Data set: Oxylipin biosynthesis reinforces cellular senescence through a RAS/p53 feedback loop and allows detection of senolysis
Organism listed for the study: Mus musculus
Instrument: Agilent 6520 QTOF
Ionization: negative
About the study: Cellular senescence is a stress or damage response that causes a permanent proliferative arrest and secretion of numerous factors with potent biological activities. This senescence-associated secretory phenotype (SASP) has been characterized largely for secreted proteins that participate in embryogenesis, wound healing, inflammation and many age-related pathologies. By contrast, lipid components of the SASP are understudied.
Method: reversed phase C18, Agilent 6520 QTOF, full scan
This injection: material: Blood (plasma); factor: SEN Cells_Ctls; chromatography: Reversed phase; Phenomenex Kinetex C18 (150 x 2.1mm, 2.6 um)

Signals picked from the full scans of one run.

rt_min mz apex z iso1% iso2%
26.88 611.481 9.7e2 - - -
26.88 905.656 8.1e2 - - -
26.90 579.486 1.1e3 - - -
26.90 511.401 7.7e2 - - -
26.91 717.533 2.4e3 - - -
26.91 127.073 2.2e3 - - -
26.91 137.095 2.0e3 - - -
26.91 591.495 1.2e3 - - -
26.91 505.416 1.0e3 - - -
26.91 127.108 8.9e2 - - -
26.91 253.214 8.0e2 - - -
26.93 564.347 2.3e3 - - -
26.93 539.371 1.2e3 - - -
26.93 804.578 1.1e3 - - -
26.93 439.333 1.0e3 - - -
26.95 945.585 1.0e3 - - -
26.95 623.498 9.5e2 - - -
26.95 707.562 8.8e2 - - -
26.95 735.565 8.6e2 - - -
26.95 183.067 8.4e2 - - -
26.95 555.394 8.0e2 - - -
26.96 185.186 1.4e3 - - -
26.96 803.594 1.2e3 - - -
26.96 181.156 8.9e2 - - -
26.96 330.289 8.8e2 - - -
26.98 384.935 2.1e3 - - -
26.98 867.589 2.1e3 - - -
26.98 593.484 1.8e3 - - -
26.98 498.916 1.5e3 - - -
26.98 870.575 1.4e3 1 57 -
26.98 898.585 1.2e3 - - -
26.98 721.552 1.2e3 - - -
26.98 483.355 1.0e3 - - -
27.00 593.495 1.4e3 - - -
27.00 204.971 1.3e3 - - -
27.01 145.053 1.6e3 - - -
27.01 381.331 1.5e3 - - -
27.01 556.002 8.8e2 - - -
27.01 625.481 7.7e2 - - -
27.03 491.362 2.2e3 - - -
27.03 595.473 1.4e3 - - -
27.03 636.474 1.3e3 - - -
27.03 583.391 1.3e3 - - -
27.03 271.141 9.7e2 - - -
27.05 125.060 2.2e3 - - -
27.05 159.068 1.8e3 - - -
27.05 609.504 1.4e3 - - -
27.05 522.481 1.2e3 - - -
27.05 151.110 1.1e3 - - -
27.05 361.311 1.1e3 - - -
27.05 441.319 1.1e3 - - -
27.05 167.104 1.0e3 - - -
27.05 167.141 9.6e2 - - -
27.05 635.509 8.0e2 - - -
27.05 677.547 8.0e2 - - -
27.07 493.416 1.8e3 - - -
27.07 730.596 1.4e3 - - -
27.07 739.574 9.0e2 - - -
27.08 808.395 2.0e3 - - -
27.08 653.483 1.7e3 - - -
27.08 863.607 1.6e3 - - -
27.08 557.361 1.4e3 - - -
27.08 231.124 1.3e3 - - -
27.08 507.424 1.3e3 - - -
27.08 847.619 1.2e3 - - -
27.08 931.597 1.0e3 - - -
27.08 709.944 9.8e2 - - -
27.10 411.325 1.9e3 - - -
27.10 796.560 1.2e3 - - -
27.10 449.314 1.1e3 - - -
27.10 779.587 9.4e2 - - -
27.10 663.572 8.4e2 - - -
27.12 93.032 1.6e3 - - -
27.12 523.445 1.2e3 - - -
27.13 780.360 2.2e3 - - -
27.13 839.578 1.4e3 - - -
27.13 395.337 1.3e3 - - -
27.13 969.642 1.3e3 - - -
27.13 807.617 1.0e3 - - -
27.13 953.651 9.4e2 - - -
27.13 875.618 8.8e2 - - -
27.15 171.066 1.7e3 - - -
27.15 197.153 1.4e3 - - -
27.15 165.127 1.3e3 - - -
27.15 165.091 1.3e3 - - -
27.15 89.026 1.2e3 - - -
27.15 298.280 9.9e2 - - -
27.15 810.549 7.8e2 - - -
27.17 221.152 1.4e3 - - -
27.17 591.499 1.1e3 - - -
27.17 437.357 1.0e3 - - -
27.17 185.081 9.9e2 - - -
27.17 121.064 9.2e2 - - -
27.18 867.602 2.0e3 - - -
27.18 171.094 1.9e3 - - -
27.18 509.422 1.8e3 - - -
27.18 593.490 1.7e3 - - -
27.18 871.556 1.4e3 - - -
27.18 947.589 1.4e3 - - -
27.18 761.536 1.2e3 - - -
27.18 770.532 1.2e3 - - -
27.18 770.865 7.8e2 - - -
27.20 204.970 1.4e3 - - -
27.20 425.330 1.1e3 - - -
27.20 147.066 8.4e2 - - -
27.22 173.081 1.0e3 - - -
27.22 109.030 9.3e2 - - -
27.22 209.184 7.6e2 - - -
27.23 796.413 1.5e3 - - -
27.23 870.595 1.4e3 - - -
27.23 748.389 1.3e3 - - -
27.23 273.135 1.3e3 - - -
27.23 465.388 9.8e2 - - -
27.25 84.011 1.3e3 - - -
27.25 187.061 1.1e3 - - -
27.25 101.023 9.3e2 - - -
27.25 686.480 8.7e2 - - -
27.25 1122.017 7.6e2 - - -
27.27 145.052 2.3e3 - - -
27.27 760.530 1.2e3 - - -
27.27 623.492 9.8e2 - - -
27.28 257.170 1.9e3 - - -
27.28 736.523 1.4e3 - - -
27.28 768.384 1.4e3 - - -
27.28 945.567 1.1e3 - - -
27.28 809.605 1.1e3 - - -
27.28 838.569 8.7e2 - - -
27.28 948.591 8.4e2 - - -
27.30 459.330 1.5e3 - - -
27.30 834.580 1.4e3 - - -
27.30 637.500 9.2e2 - - -
27.30 1009.698 7.9e2 - - -
27.32 656.428 1.1e3 - - -
27.32 841.967 1.0e3 - - -
27.32 432.342 8.3e2 - - -
27.33 895.622 1.4e3 - - -
27.33 825.607 1.3e3 - - -
27.33 947.604 1.2e3 - - -
27.33 865.608 1.2e3 - - -
27.33 785.493 1.2e3 - - -
27.33 724.559 9.4e2 - - -
27.33 983.652 8.7e2 - - -
27.33 796.556 7.7e2 - - -
27.35 221.156 1.6e3 - - -
27.35 644.574 9.6e2 - - -
27.35 605.506 9.2e2 - - -
27.35 762.531 8.5e2 - - -
27.37 465.417 1.4e3 - - -
27.37 776.569 1.1e3 - - -
27.37 563.503 9.6e2 - - -
27.39 791.586 2.2e3 - - -
27.39 411.317 1.6e3 - - -
27.39 842.597 1.4e3 - - -
27.39 621.501 1.3e3 - - -
27.39 803.555 1.2e3 - - -
27.39 853.595 1.2e3 - - -
27.39 921.653 9.9e2 - - -
27.39 905.633 9.7e2 - - -
27.39 916.592 8.9e2 - - -
27.39 965.702 8.8e2 - - -
27.40 211.134 2.0e3 - - -
27.40 181.157 1.3e3 - - -
27.40 867.625 8.5e2 - - -
27.42 593.497 1.6e3 - - -
27.42 495.425 1.5e3 - - -
27.42 96.960 1.3e3 - - -
27.42 167.104 1.1e3 - - -
27.42 114.063 1.1e3 - - -
27.42 753.565 1.1e3 - - -
27.42 739.552 9.6e2 - - -
27.42 519.431 8.9e2 - - -
27.44 931.596 1.8e3 - - -
27.44 625.470 1.5e3 - - -
27.44 693.564 1.4e3 - - -
27.44 765.564 1.3e3 - - -
27.44 840.581 1.2e3 - - -
27.44 810.541 1.0e3 - - -
27.45 155.105 2.0e3 - - -
27.45 361.309 1.9e3 - - -
27.45 493.422 1.9e3 - - -
27.45 870.602 1.5e3 - - -
27.45 507.430 1.3e3 - - -
27.45 167.071 1.3e3 - - -
27.45 183.066 1.1e3 - - -
27.45 691.576 9.5e2 - - -
27.47 157.087 2.1e3 - - -
27.47 522.483 1.8e3 - - -
27.47 153.055 1.2e3 - - -
27.47 123.045 1.1e3 - - -
27.47 703.561 9.3e2 - - -
27.47 235.128 7.7e2 - - -
27.49 932.598 1.4e3 - - -
27.49 1063.178 1.4e3 - - -
27.49 455.283 1.4e3 - - -
27.49 485.284 1.4e3 - - -
27.49 770.526 9.8e2 - - -
27.49 838.581 9.2e2 - - -
27.54 1010.209 1.9e3 - - -
27.55 509.415 1.6e3 - - -
27.55 353.342 1.2e3 - - -
